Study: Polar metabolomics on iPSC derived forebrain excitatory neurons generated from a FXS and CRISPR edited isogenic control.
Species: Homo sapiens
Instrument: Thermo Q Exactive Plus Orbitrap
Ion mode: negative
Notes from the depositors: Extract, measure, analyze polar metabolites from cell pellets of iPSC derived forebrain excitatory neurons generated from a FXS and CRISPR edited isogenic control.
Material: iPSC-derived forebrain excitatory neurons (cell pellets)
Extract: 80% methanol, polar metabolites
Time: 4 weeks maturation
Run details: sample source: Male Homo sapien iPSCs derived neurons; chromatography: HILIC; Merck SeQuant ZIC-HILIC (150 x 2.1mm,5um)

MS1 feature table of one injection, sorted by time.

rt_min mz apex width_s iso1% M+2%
6.64 234.872 3.5e4 14 - -
6.64 236.125 3.3e4 58 - -
6.67 117.068 7.5e4 16 - -
6.67 262.029 5.0e4 12 - -
6.69 117.020 2.1e5 10 - -
6.69 239.105 1.5e5 6 - -
6.69 230.104 1.4e5 3 - -
6.69 187.097 1.2e5 25 - -
6.69 255.100 1.2e5 6 - -
6.69 240.089 1.2e5 3 - -
6.69 253.084 1.1e5 4 - -
6.69 227.105 9.5e4 3 - -
6.69 206.046 8.3e4 48 - -
6.69 257.116 7.7e4 6 - -
6.69 190.062 7.5e4 19 - -
6.69 119.035 7.5e4 10 - -
6.69 195.067 7.1e4 9 - -
6.69 197.057 7.0e4 9 - -
6.69 207.088 6.8e4 36 - -
6.69 238.073 6.3e4 20 - -
6.69 131.060 6.0e4 19 - -
6.69 189.089 6.0e4 23 - -
6.69 234.100 5.9e4 4 - -
6.69 188.082 5.6e4 10 - -
6.69 231.100 5.6e4 4 - -
6.69 168.041 5.5e4 35 - -
6.69 181.051 5.5e4 13 - -
6.69 113.023 5.3e4 49 - -
6.69 115.050 5.3e4 14 - -
6.69 123.030 5.2e4 9 - -
6.69 121.059 5.2e4 26 - -
6.69 134.054 5.1e4 16 - -
6.69 238.085 5.1e4 3 - -
6.69 148.070 5.1e4 10 - -
6.69 170.071 5.0e4 10 - -
6.69 141.020 5.0e4 6 - -
6.69 106.036 5.0e4 10 - -
6.69 235.074 4.9e4 4 - -
6.69 273.111 4.8e4 4 - -
6.69 256.084 4.5e4 9 - -
6.69 276.100 4.5e4 4 - -
6.69 296.127 4.4e4 7 - -
6.69 256.121 4.3e4 7 - -
6.69 126.055 4.2e4 42 - -
6.69 281.116 4.2e4 10 - -
6.69 229.109 4.2e4 4 - -
6.69 241.121 4.1e4 4 - -
6.69 279.100 4.0e4 7 - -
6.69 228.052 3.9e4 4 - -
6.69 201.041 3.8e4 7 - -
6.69 163.070 3.6e4 6 - -
6.69 227.057 3.5e4 4 - -
6.69 224.057 3.5e4 7 - -
6.69 285.111 3.4e4 20 - -
6.69 245.115 3.4e4 7 - -
6.69 270.100 3.4e4 4 - -
6.69 280.132 3.4e4 4 - -
6.69 293.127 3.2e4 4 - -
6.69 257.079 3.2e4 12 - -
6.69 292.132 3.2e4 4 - -
6.69 297.111 3.1e4 4 - -
6.71 253.117 1.1e5 6 - -
6.71 139.006 5.6e4 69 - -
6.71 185.154 4.2e4 19 - -
6.71 192.066 3.9e4 43 - -
6.71 140.977 3.4e4 7 - -
6.71 235.134 3.1e4 53 - -
6.74 232.925 2.1e5 3 - -
6.74 468.129 2.1e5 4 - -
6.74 322.069 1.7e5 4 - -
6.74 416.098 1.1e5 3 - -
6.74 281.151 5.8e4 61 6 -
6.74 168.049 5.6e4 98 - -
6.74 259.074 4.8e4 4 - -
6.76 115.003 4.1e4 6 - -
6.79 325.985 3.4e4 14 - -
6.81 152.001 2.5e5 29 - -
6.81 117.020 1.8e5 7 - -
6.81 104.024 1.2e5 6 - -
6.81 151.061 1.0e5 17 - -
6.81 147.055 1.0e5 6 - -
6.81 114.050 9.4e4 6 - -
6.81 149.054 8.0e4 19 - -
6.81 94.040 7.6e4 22 - -
6.81 227.068 7.5e4 4 - -
6.81 218.068 7.3e4 88 - -
6.81 146.046 6.9e4 7 - -
6.81 219.088 6.9e4 87 - -
6.81 220.084 6.8e4 14 - -
6.81 141.020 6.8e4 10 - -
6.81 170.071 6.7e4 6 - -
6.81 123.030 6.5e4 6 - -
6.81 97.003 6.5e4 65 - -
6.81 119.043 6.4e4 37 - -
6.81 84.019 6.3e4 7 - -
6.81 136.014 6.2e4 11 - -
6.81 167.107 5.7e4 37 - -
6.81 100.003 5.4e4 14 - -
6.81 139.014 5.4e4 22 - -
6.81 126.030 5.4e4 6 - -
6.81 141.066 5.1e4 35 - -
6.81 203.013 5.0e4 14 - -
6.81 106.048 5.0e4 36 - -
6.81 199.098 5.0e4 12 - -
6.81 164.065 4.9e4 30 - -
6.81 226.084 4.7e4 6 - -
6.81 242.068 4.4e4 7 - -
6.81 93.044 4.3e4 33 - -
6.81 226.092 4.3e4 4 - -
6.81 180.041 4.2e4 7 - -
6.81 280.096 4.2e4 4 - -
6.81 127.014 4.1e4 9 - -
6.81 182.056 4.0e4 6 - -
6.81 137.071 4.0e4 6 - -
6.81 130.050 4.0e4 24 - -
6.81 123.066 3.9e4 27 - -
6.81 308.127 3.8e4 7 - -
6.81 221.067 3.7e4 4 - -
6.81 109.003 3.7e4 6 - -
6.81 170.081 3.6e4 11 - -
6.81 72.008 3.5e4 9 - -
6.81 166.017 3.3e4 7 - -
6.81 284.127 3.2e4 4 - -
6.83 260.013 9.4e4 13 - -
6.83 154.048 8.2e4 19 - -
6.83 199.033 7.1e4 16 - -
6.83 306.120 5.6e4 19 6 -
6.83 181.051 5.0e4 6 - -
6.83 153.066 3.8e4 30 - -
6.83 114.042 3.7e4 6 - -
6.83 325.070 3.6e4 17 - -
6.83 144.044 3.5e4 10 - -
6.83 291.094 3.4e4 14 - -
6.83 228.016 3.1e4 13 - -
6.86 115.052 1.1e5 6 - -
6.86 172.046 6.4e4 22 - -
6.86 114.065 6.1e4 9 - -
6.86 288.022 5.8e4 14 - -
6.86 188.023 5.7e4 17 - -
6.86 272.078 5.3e4 11 - -
6.86 269.099 4.5e4 15 - -
6.86 238.031 3.2e4 9 - -
6.88 238.128 9.4e4 46 - -
6.88 135.970 8.6e4 110 - -
6.88 221.154 7.8e4 85 - -
6.88 156.066 4.7e4 10 - -
6.88 71.012 4.7e4 24 - -
6.88 265.148 4.3e4 58 - -
6.88 357.066 3.5e4 11 - -
6.88 285.039 3.3e4 14 - -
6.91 146.965 2.2e5 37 - -
6.91 95.979 1.4e5 105 - -
6.91 132.029 1.3e5 17 - -
6.91 325.144 5.1e4 22 14 -
6.91 174.954 4.4e4 40 - -
6.91 140.985 3.8e4 10 - -
6.91 112.050 3.8e4 6 - -
6.91 158.126 3.8e4 36 - -
6.91 339.094 5.1e4 13 - -
6.93 96.976 9.9e4 78 - -
6.93 105.018 9.4e4 19 - -
6.93 172.070 7.3e4 23 - -
6.93 178.073 6.5e4 14 - -
6.93 149.082 5.2e4 23 - -
6.93 174.041 5.2e4 55 - -
6.93 182.056 5.1e4 9 - -
6.93 219.098 5.1e4 19 - -
6.93 121.059 5.0e4 23 - -
6.93 186.067 4.8e4 12 - -
6.93 268.096 4.8e4 4 - -
6.93 214.109 4.5e4 30 - -
6.93 206.068 4.4e4 13 - -
6.93 141.030 4.3e4 16 - -
6.93 123.901 3.7e4 11 - -
6.93 110.071 3.5e4 6 - -
6.93 221.067 3.4e4 4 - -
6.95 114.059 2.2e5 16 - -
6.95 114.051 1.8e5 11 - -
6.95 242.041 1.4e5 19 - -
6.95 115.052 1.1e5 4 - -
6.95 114.094 8.4e4 7 - -
6.95 317.112 8.1e4 13 13 -
6.95 163.039 6.4e4 17 - -
6.95 173.957 5.9e4 71 - -
6.95 200.023 5.9e4 19 - -
6.95 220.101 5.1e4 7 - -
6.95 92.032 4.7e4 30 - -
6.95 123.066 4.4e4 19 - -
6.95 192.088 4.3e4 17 - -
6.95 138.022 4.2e4 10 - -
6.95 137.071 3.8e4 10 - -
6.95 127.075 3.7e4 14 - -
6.95 114.045 3.1e4 7 - -
6.98 391.155 8.9e4 13 - -
6.98 165.091 8.8e4 109 - -
6.98 103.998 6.9e4 113 - -
6.98 308.013 5.9e4 19 - -
6.98 124.039 4.0e4 20 - -
6.98 113.023 3.8e4 10 - -
6.98 253.121 3.5e4 24 - -
6.98 107.060 3.5e4 10 - -
6.98 383.123 1.9e5 10 - -
6.98 405.105 6.8e4 10 18 -
7.00 265.044 1.6e5 14 - -
7.00 117.020 1.3e5 4 - -
7.00 354.032 7.9e4 12 11 -
7.00 123.030 5.7e4 23 - -
7.00 198.088 5.6e4 20 - -
7.00 79.956 4.4e4 17 - -
7.00 187.081 4.1e4 9 - -
7.00 300.026 4.0e4 16 - -
7.00 192.077 3.9e4 6 - -
7.00 126.030 3.9e4 10 - -
7.00 149.071 3.8e4 7 - -
7.00 185.154 3.6e4 39 - -
7.00 341.109 3.5e4 39 - -
7.02 104.024 7.6e4 25 - -
7.02 144.019 6.3e4 17 - -
7.02 126.018 5.5e4 16 - -
7.02 155.045 5.3e4 19 - -
7.02 95.060 5.2e4 23 - -
7.02 112.050 5.2e4 17 - -
7.02 122.054 5.0e4 12 - -
7.02 146.046 4.9e4 17 - -
7.02 170.081 4.6e4 23 - -
7.02 72.992 4.4e4 30 - -
7.02 384.126 4.2e4 10 - -
7.02 84.027 3.9e4 14 - -
7.02 72.008 3.4e4 29 - -
7.02 153.066 3.3e4 6 - -
7.02 238.085 3.2e4 4 - -
7.05 301.077 7.5e4 12 6 -
7.05 131.043 4.1e4 17 - -
7.05 115.002 3.8e4 25 - -
7.05 107.049 3.3e4 9 - -
7.07 156.066 3.8e4 6 - -
7.12 126.030 3.6e4 6 - -
7.12 100.003 3.5e4 13 - -
7.12 117.054 3.1e4 6 - -
7.14 238.081 6.5e4 13 - -
7.14 174.954 4.2e4 16 - -
7.14 195.067 3.2e4 10 - -
7.19 121.028 2.3e5 177 - -
7.22 100.984 9.5e4 92 - -
7.22 94.037 4.8e4 32 - -
7.22 240.871 4.2e4 26 - -
7.22 188.939 3.9e4 20 - -
7.22 140.977 3.6e4 19 - -
7.22 140.965 3.5e4 9 - -
7.22 334.896 3.3e4 13 - -
7.22 117.055 3.1e4 16 - -
7.22 228.932 1.0e5 18 - -
7.24 162.959 1.7e5 22 - -
7.24 107.037 7.6e4 6 - -
7.24 156.942 7.6e4 20 - -
7.24 194.905 7.3e4 42 - -
7.24 115.014 4.9e4 19 - -
7.24 90.932 4.9e4 23 - -
7.24 174.041 4.0e4 13 - -
7.24 126.055 3.9e4 32 - -
7.24 262.908 3.7e4 14 - -
7.24 126.019 3.7e4 10 - -
7.24 268.925 3.6e4 16 - -
7.24 187.081 3.4e4 20 - -
7.24 151.075 3.2e4 6 - -
7.24 192.077 3.1e4 14 - -
7.24 246.930 3.1e4 12 - -
7.25 312.012 3.5e4 18 - -
7.27 220.101 4.7e4 10 - -
7.27 151.039 4.4e4 48 - -
7.29 287.052 1.0e5 13 14 -
7.29 222.915 6.3e4 12 - -
7.29 180.957 5.5e4 16 - -
7.29 71.012 3.5e4 33 - -
7.29 196.935 3.4e4 16 - -
7.31 165.018 7.5e4 69 - -
7.31 403.556 3.9e4 10 - -
7.31 78.966 3.2e4 26 - -
7.34 90.970 2.1e5 88 - -
7.34 74.992 7.6e4 32 - -
7.34 84.019 3.8e4 6 - -
7.34 119.035 3.3e4 9 - -
7.34 249.016 3.1e4 10 - -
7.36 117.020 9.8e4 7 - -
7.36 220.007 4.9e4 12 - -
7.36 123.901 4.2e4 14 - -
7.36 80.010 3.8e4 16 - -
7.36 186.020 3.4e4 9 - -
7.36 124.039 3.3e4 14 - -
7.39 180.925 3.7e4 6 - -
7.39 204.031 3.6e4 9 - -
7.39 131.043 3.2e4 10 - -
7.41 255.822 4.7e4 4 - -
7.41 100.003 3.9e4 6 - -
7.41 257.819 3.6e4 4 - -
7.41 221.997 1.2e5 8 - -
7.43 223.994 4.7e4 9 - -
7.43 158.081 3.6e4 7 - -
7.43 224.013 3.4e4 6 - -
7.46 169.833 1.2e5 13 - -
7.46 167.836 7.3e4 6 - -
7.46 171.830 5.9e4 13 - -
7.46 228.993 5.1e4 12 - -
7.48 172.829 1.0e5 17 - -
7.48 119.946 5.9e4 16 - -
7.48 135.894 5.3e4 17 - -
7.48 174.828 4.5e4 7 - -
7.48 201.801 4.1e4 9 - -
7.48 173.008 4.1e4 12 - -
7.48 99.007 3.9e4 14 - -
7.48 419.177 3.1e4 13 - -
7.51 217.030 1.4e5 13 - -
7.51 226.996 1.3e5 14 - -
7.51 168.835 1.3e5 14 - -
7.51 212.883 7.9e4 12 - -
7.51 252.884 6.7e4 8 - -
7.51 236.105 5.2e4 12 - -
7.51 329.153 5.2e4 10 10 -
7.51 187.097 3.7e4 13 - -
7.51 209.787 3.1e4 6 - -
7.53 200.806 7.3e4 28 - -
7.53 254.882 6.5e4 9 - -
7.53 167.020 6.4e4 9 - -
7.53 260.998 4.1e4 6 - -
7.53 128.899 3.8e4 6 - -
7.54 417.180 6.8e4 14 23 -
7.56 276.932 2.3e5 13 - -
7.56 209.934 2.2e5 12 - -
7.56 211.931 7.6e4 12 - -
7.56 157.907 7.6e4 23 - -
7.56 245.114 6.8e4 13 - -
7.56 295.052 5.4e4 10 - -
7.56 259.921 5.2e4 14 - -
7.56 212.928 4.9e4 9 - -
7.56 154.927 4.5e4 16 - -
7.56 146.863 4.4e4 12 - -
7.56 277.932 4.2e4 12 - -
7.56 283.030 3.8e4 8 - -
7.56 126.055 3.8e4 20 - -
7.56 262.996 3.4e4 7 - -
7.56 311.045 6.8e4 7 - -
7.56 275.936 5.9e4 11 - -
7.56 335.902 4.1e4 12 - -
7.58 336.899 1.6e5 12 23 12
7.58 293.055 1.2e5 7 - -
7.58 311.912 1.2e5 12 - -
7.58 253.086 1.1e5 9 - -
7.58 155.910 1.0e5 23 - -
7.58 140.871 9.9e4 12 - -
7.58 329.923 8.9e4 10 - -
7.58 198.808 6.5e4 17 - -
7.58 239.003 6.2e4 9 - -
7.58 170.046 5.5e4 6 - -
7.58 224.021 5.2e4 9 - -
7.58 396.865 4.5e4 10 - -
7.58 74.961 3.7e4 20 - -
7.58 187.073 3.3e4 9 - -
7.58 287.912 1.3e5 14 7 51
7.58 234.921 9.6e4 23 - -
7.58 257.925 7.6e4 12 - -
7.60 110.975 7.8e4 13 - -
7.60 144.866 6.7e4 28 - -
7.60 406.903 6.6e4 7 19 -
7.60 281.980 6.5e4 9 - -
7.60 112.922 5.5e4 23 - -
7.60 293.936 5.0e4 7 - -
7.60 295.932 4.8e4 7 - -
7.60 283.977 4.5e4 7 - -
7.60 289.070 4.4e4 9 - -
7.60 178.072 4.1e4 16 - -
7.60 335.918 3.8e4 7 - -
7.60 418.113 3.8e4 13 - -
7.60 442.867 3.4e4 20 27 -
7.60 221.067 3.3e4 13 - -
7.60 315.905 3.1e4 10 - -
7.61 259.985 1.5e5 7 - -
7.61 261.982 1.1e5 7 8 29
7.63 202.038 2.0e5 10 - -
7.63 364.889 1.7e5 22 19 46
7.63 295.097 8.1e4 10 10 -
7.63 266.804 7.5e4 22 - -
7.63 251.106 6.5e4 13 - -
7.63 204.036 6.3e4 7 - -
7.63 208.845 4.8e4 13 - -
7.63 154.880 4.4e4 7 - -
7.63 173.957 4.3e4 15 - -
7.63 220.083 3.8e4 9 - -
7.63 170.828 3.3e4 7 - -
7.63 82.960 3.3e4 6 - -
7.63 363.023 1.0e5 12 12 -
7.63 220.101 5.6e4 14 - -
7.65 310.902 2.0e5 20 26 -
7.65 233.924 1.7e5 23 - -
7.65 174.946 1.7e5 20 - -
7.65 292.892 1.7e5 20 - -
7.65 207.068 1.6e5 23 - -
7.65 284.049 1.4e5 14 - -
7.65 370.869 1.4e5 19 - -
7.65 154.915 1.2e5 12 - -
7.65 150.886 1.1e5 29 - -
